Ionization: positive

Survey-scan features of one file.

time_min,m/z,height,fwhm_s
0.19,158.968,6.5e1,10
0.39,154.972,3.8e1,36
0.51,158.968,5.9e1,19
0.53,184.992,1.1e2,31
0.54,141.964,6.8e1,29
0.73,110.005,8.0e2,4
0.73,198.944,7.1e2,4
0.73,640.904,3.3e2,4
0.73,112.011,3.1e2,6
0.73,442.890,3.0e2,4
0.73,111.015,3.0e2,6
0.73,638.902,2.8e2,4
0.73,214.924,2.8e2,4
0.73,639.906,2.6e2,4
0.73,125.990,2.3e2,6
0.73,556.875,2.3e2,4
0.73,200.979,2.0e2,4
0.73,654.880,2.0e2,3
0.73,426.913,1.9e2,4
0.73,382.939,1.9e2,4
0.73,224.999,1.7e2,4
0.73,225.994,1.7e2,4
0.73,384.936,1.6e2,4
0.73,655.881,1.5e2,4
0.73,128.024,1.3e2,5
0.73,540.898,1.3e2,4
0.73,672.857,1.2e2,4
0.73,383.942,1.2e2,4
0.73,657.875,1.2e2,5
0.73,114.992,1.2e2,5
0.73,428.910,1.1e2,4
0.73,110.270,9.9e1,4
0.73,401.917,7.2e1,4
0.73,514.900,7.0e1,5
0.73,687.835,5.5e1,4
0.73,410.933,4.8e1,5
0.73,598.878,4.7e1,4
0.73,460.875,4.6e1,5
0.73,757.837,4.2e1,4
0.73,127.030,3.9e1,4
0.75,182.966,6.6e2,5
0.75,223.994,4.7e2,5
0.75,146.168,3.6e2,4
0.75,398.918,3.3e2,4
0.75,184.967,2.5e2,4
0.75,458.871,2.5e2,4
0.75,312.931,2.2e2,4
0.75,328.907,2.1e2,4
0.75,151.041,1.1e2,5
0.75,681.836,4.5e1,4
0.75,474.847,3.8e1,4
0.75,824.819,3.2e1,4
0.77,131.132,2.3e2,7
0.83,222.038,1.9e2,3
0.85,258.119,3.3e2,3
0.85,102.058,1.9e2,4
0.85,174.903,5.6e1,6
0.88,219.033,2.7e2,4
0.94,543.141,1.4e2,7
0.95,396.065,1.2e3,3
0.95,476.024,1.2e3,3
0.95,645.182,5.0e2,3
0.95,818.146,2.6e2,4
0.95,584.145,2.3e2,3
0.95,490.188,2.3e2,6
0.95,570.127,2.1e2,3
0.95,571.115,1.7e2,4
0.95,586.139,1.5e2,3
0.95,475.188,1.4e2,8
0.95,683.171,7.0e1,4
0.95,664.141,6.9e1,4
0.95,835.125,6.5e1,6
0.95,834.131,6.5e1,5
0.97,381.086,1.9e3,10
0.97,802.167,3.5e2,5
0.97,147.081,3.3e2,6
0.97,856.109,1.8e2,6
0.97,951.040,1.4e2,3
0.97,969.020,1.2e2,5
0.97,937.043,1.1e2,3
0.97,460.041,1.1e2,5
0.97,971.011,1.1e2,4
0.97,489.205,6.1e1,7
0.99,263.021,9.2e2,12
0.99,513.983,7.6e2,4
0.99,118.089,2.8e2,7
0.99,148.066,2.6e2,11
0.99,264.030,1.1e2,12
0.99,133.065,1.1e2,10
0.99,476.176,9.1e1,8
0.99,499.130,7.7e1,5
0.99,499.967,6.1e1,13
0.99,134.050,5.1e1,22
0.99,304.157,3.8e1,12
1.00,365.114,9.6e1,7
1.00,840.119,7.3e1,8
1.00,515.111,3.8e1,6
1.02,836.119,1.8e2,9
1.02,533.082,1.5e2,12
1.02,839.133,5.9e1,5
1.02,249.044,5.3e1,16
1.04,277.041,9.7e1,14
1.04,822.120,5.0e1,6
1.04,127.042,3.4e1,13
1.07,399.152,3.4e1,9
1.09,704.053,4.6e1,6
1.09,371.023,3.7e1,10
1.11,399.006,5.1e1,4
1.12,628.020,6.4e1,13
1.14,324.979,2.9e2,7
1.14,397.010,9.7e1,10
1.14,291.028,9.2e1,8
1.14,277.982,6.8e1,6
1.16,231.982,6.5e1,14
1.16,385.032,3.3e1,10
1.17,630.008,4.7e1,11
1.17,502.133,4.1e1,10
1.19,969.003,4.4e1,8
1.19,494.988,3.8e1,10
1.21,146.065,3.4e1,9
1.24,145.961,3.8e1,14
1.26,143.965,8.9e1,11
1.26,184.992,3.7e1,8
1.28,394.101,4.1e1,9
1.29,118.088,2.9e2,4
1.29,182.036,2.6e2,3
1.29,462.014,1.4e2,7
1.29,704.042,5.2e1,10
1.31,645.184,7.6e2,4
1.31,348.079,1.9e2,3
1.31,647.184,1.2e2,7
1.31,332.070,7.5e1,3
1.31,718.049,6.3e1,23
1.31,1082.254,4.9e1,4
1.31,720.052,4.6e1,20
1.33,967.296,5.5e1,6
1.36,398.068,3.6e1,19
1.38,652.070,1.1e2,13
1.39,440.994,6.9e2,7
1.39,129.023,2.3e2,11
1.39,230.997,2.2e2,5
1.39,437.986,2.0e2,7
1.39,393.995,1.3e2,9
1.39,289.989,9.1e1,9
1.39,444.987,8.2e1,6
1.39,157.019,7.6e1,14
1.39,668.046,5.3e1,13
1.41,139.007,1.9e2,12
1.41,150.063,1.8e2,5
1.41,407.038,1.1e2,8
1.41,690.019,9.0e1,13
1.41,654.072,6.9e1,8
1.41,175.027,6.2e1,9
1.41,668.057,6.0e1,14
1.41,111.012,5.7e1,5
1.41,147.034,5.2e1,11
1.41,591.092,5.2e1,8
1.41,633.027,4.6e1,6
1.41,450.950,3.7e1,6
1.43,133.037,7.0e1,4
1.43,690.027,6.8e1,16
1.43,455.009,6.0e1,6
1.43,104.057,4.2e1,4
1.45,310.101,9.2e1,9
1.45,179.055,6.6e1,5
1.45,685.030,3.8e1,13
1.46,308.097,1.2e3,6
1.46,664.138,3.4e2,4
1.46,309.104,2.2e2,5
1.46,1101.201,1.5e2,5
1.46,1103.197,4.9e1,4
1.48,686.023,5.7e2,16
1.48,745.162,3.8e2,5
1.48,683.015,1.7e2,16
1.48,971.022,7.5e1,8
1.50,358.106,5.8e3,6
1.50,397.068,6.6e1,11
1.50,326.086,4.3e1,4
1.51,795.173,2.4e3,5
1.51,875.130,8.3e2,5
1.51,438.069,5.2e2,7
1.51,198.050,4.0e2,9
1.51,197.056,4.0e2,6
1.51,146.066,2.5e2,9
1.51,276.012,2.4e2,6
1.51,913.086,2.1e2,7
1.51,325.087,2.1e2,6
1.51,128.056,1.3e2,7
1.51,132.052,1.3e2,6
1.51,1314.195,1.2e2,4
1.51,1368.115,1.2e2,6
1.51,799.170,1.2e2,4
1.51,833.129,8.1e1,8
1.51,1365.115,7.1e1,6
1.51,278.008,3.7e1,6
1.51,101.045,3.6e1,5
1.53,198.048,4.3e2,10
1.53,913.094,2.0e2,9
1.53,584.145,6.6e1,9
1.53,1372.121,6.3e1,4
1.53,921.051,4.5e1,8
1.55,931.052,5.2e2,7
1.55,146.068,2.4e2,11
1.55,928.044,1.7e2,9
1.55,935.046,1.5e2,10
1.55,897.104,7.4e1,7
1.55,398.065,6.7e1,10
1.55,570.128,6.0e1,11
1.55,937.050,4.5e1,6
1.55,1288.165,4.5e1,5
1.56,396.066,3.5e2,13
1.56,476.025,2.8e2,10
1.56,585.126,1.0e2,8
1.56,444.004,6.2e1,5
1.56,853.079,3.4e1,9
1.58,969.015,1.0e2,7
1.58,950.071,4.4e1,7
1.58,251.975,3.5e1,6
1.60,493.988,3.8e2,7
1.60,460.037,9.0e1,8
1.60,700.041,5.8e1,4
1.60,732.066,5.3e1,8
1.60,948.076,4.9e1,7
1.60,147.077,4.9e1,15
1.63,116.074,7.5e1,13
1.63,623.039,4.6e1,5
1.65,130.052,3.0e2,10
1.65,277.039,1.2e2,11
1.65,231.983,4.3e1,10
1.65,364.975,3.6e1,6
1.67,366.106,2.1e2,10
1.67,213.971,1.9e2,10
1.67,215.967,8.5e1,12
1.67,263.024,6.2e1,6
1.68,254.998,1.9e2,9
1.68,256.987,1.3e2,8
1.68,326.977,6.9e1,7
1.68,228.973,4.7e1,9
1.70,502.129,1.9e2,9
1.72,215.964,8.5e1,8
1.73,401.112,5.8e1,7
1.75,545.140,3.5e2,6
1.77,160.113,6.2e1,3
1.77,141.001,4.1e1,11
1.79,868.245,4.6e1,4
1.79,456.139,4.4e1,5
1.79,626.169,3.9e1,4
1.80,332.141,8.6e2,3
1.80,424.113,5.8e2,7
1.80,707.205,1.1e2,5
1.80,985.321,3.6e1,6
1.82,512.130,1.9e2,5
1.82,229.159,4.3e1,8
1.82,100.512,3.3e1,6
1.84,512.135,2.4e2,7
1.84,803.211,3.6e1,12
1.85,613.175,2.2e3,5
1.85,308.092,3.8e2,7
1.85,689.206,3.0e2,9
1.85,1051.251,7.7e1,7
1.85,669.094,7.1e1,4
1.85,275.570,7.1e1,5
1.85,183.090,6.4e1,3
1.85,741.057,4.8e1,8
1.85,335.049,4.7e1,8
1.85,691.203,4.1e1,8
1.87,307.589,5.8e2,5
1.87,484.129,3.8e2,5
1.87,101.025,3.5e2,4
1.87,215.986,2.9e2,5
1.87,408.009,2.6e2,3
1.87,292.989,2.3e2,5
1.87,165.059,2.0e2,4
1.87,171.996,1.7e2,5
1.87,241.162,9.9e1,14
1.87,538.146,9.5e1,7
1.87,298.575,8.6e1,4
1.87,289.980,7.7e1,5
1.87,1051.235,5.4e1,6
1.87,486.131,4.9e1,9
1.87,364.126,3.9e1,9
1.89,320.000,5.0e1,5
1.89,631.190,3.7e1,5
1.90,500.132,7.0e1,7
1.94,747.236,3.5e1,7
1.96,343.098,1.6e2,5
1.96,685.196,1.0e2,6
1.97,210.068,4.7e2,4
1.97,959.084,1.8e2,4
1.97,454.124,9.3e1,10
1.97,490.034,4.1e1,5
1.97,1154.221,4.1e1,4
1.99,372.124,5.9e2,5
1.99,508.004,4.0e2,5
1.99,510.001,2.2e2,6
1.99,160.084,1.7e2,4
2.01,583.183,2.0e2,5
2.01,780.333,7.3e1,5
2.01,133.108,7.1e1,5
2.02,132.101,6.1e2,7
2.02,569.163,4.4e1,5
2.04,152.062,8.5e1,4
2.06,496.136,1.5e2,7
2.13,424.110,8.1e1,9
2.13,438.131,5.8e1,7
2.13,460.239,4.3e1,9
2.13,514.146,3.2e1,9
2.14,143.964,1.4e2,57
2.14,410.134,1.3e2,4
2.14,229.161,8.3e1,3
2.14,184.992,6.1e1,32
2.14,140.997,5.6e1,8
2.14,101.968,4.1e1,31
2.16,180.093,3.4e2,3
2.16,565.091,4.9e1,5
2.18,145.959,7.2e1,50
2.19,112.019,7.9e1,3
2.21,613.171,4.3e1,16
2.26,323.073,7.2e1,4
2.30,538.143,2.3e2,4
2.30,141.001,4.9e1,22
2.31,286.148,2.0e2,5
2.31,500.134,8.0e1,6
2.35,146.066,3.6e2,6
2.35,441.072,9.7e1,6
2.35,139.044,6.9e1,4
2.36,129.041,7.3e1,6
2.36,177.060,5.3e1,8
2.38,226.077,3.8e2,4
2.38,522.021,1.9e2,4
2.38,224.083,1.2e2,4
2.40,210.083,1.9e2,4
2.40,164.076,4.1e1,5
2.45,140.996,4.8e1,11
2.53,120.081,6.1e2,6
2.53,240.055,2.9e2,3
2.55,520.998,3.3e2,4
2.55,517.988,1.2e2,4
2.55,387.115,6.1e1,5
2.55,367.106,4.7e1,5
2.57,385.115,8.0e2,4
2.57,146.064,3.6e2,4
2.57,536.984,1.1e2,7
2.57,401.110,9.6e1,4
2.57,237.039,6.6e1,4
2.58,534.978,8.2e1,4
2.62,169.054,1.9e2,3
2.62,266.003,1.4e2,3
2.62,145.051,3.3e1,9
2.62,154.973,3.3e1,19
2.65,141.001,3.8e1,20
2.67,184.993,5.5e1,20
2.67,141.963,3.6e1,9
2.69,220.122,3.9e2,4
2.69,184.990,4.7e1,10
2.69,138.983,4.2e1,20
2.72,158.085,1.0e2,13
2.82,400.155,1.1e3,3
2.82,238.098,8.8e2,3
2.84,536.036,5.7e2,4
2.84,192.146,4.1e2,3
2.84,538.035,3.2e2,4
2.84,220.089,1.8e2,4
2.84,367.137,1.0e2,3
2.84,540.038,8.3e1,4
2.89,137.064,6.8e1,5
2.89,319.144,3.8e1,7
2.92,184.989,4.8e1,10
2.94,288.011,2.0e2,6
2.96,246.981,2.2e2,4
2.96,438.037,1.3e2,3
2.96,157.981,9.8e1,6
2.96,159.975,4.1e1,4
2.98,285.003,4.1e1,6
3.01,117.964,6.9e1,30
3.03,773.239,5.2e2,3
3.03,829.157,4.6e1,3
3.04,158.966,5.7e1,44
3.04,487.129,5.5e1,4
3.06,184.991,4.7e1,8
3.06,100.015,3.3e1,14
3.09,477.993,7.7e2,4
3.09,479.991,4.1e2,3
3.09,342.113,4.0e2,3
3.09,324.104,2.8e2,3
3.16,140.999,4.9e1,14
3.18,205.100,8.4e2,4
3.21,138.984,3.9e1,21
3.23,100.511,1.2e2,45
3.26,115.968,1.3e2,45
3.26,186.964,4.1e1,12
3.32,550.053,6.3e2,4
3.32,552.053,4.0e2,4
3.33,907.302,4.3e3,3
3.33,987.260,1.4e3,3
3.33,415.179,1.2e3,4
3.33,416.173,8.2e2,4
3.33,381.150,6.5e2,4
3.33,253.120,6.4e2,4
3.33,989.258,5.7e2,3
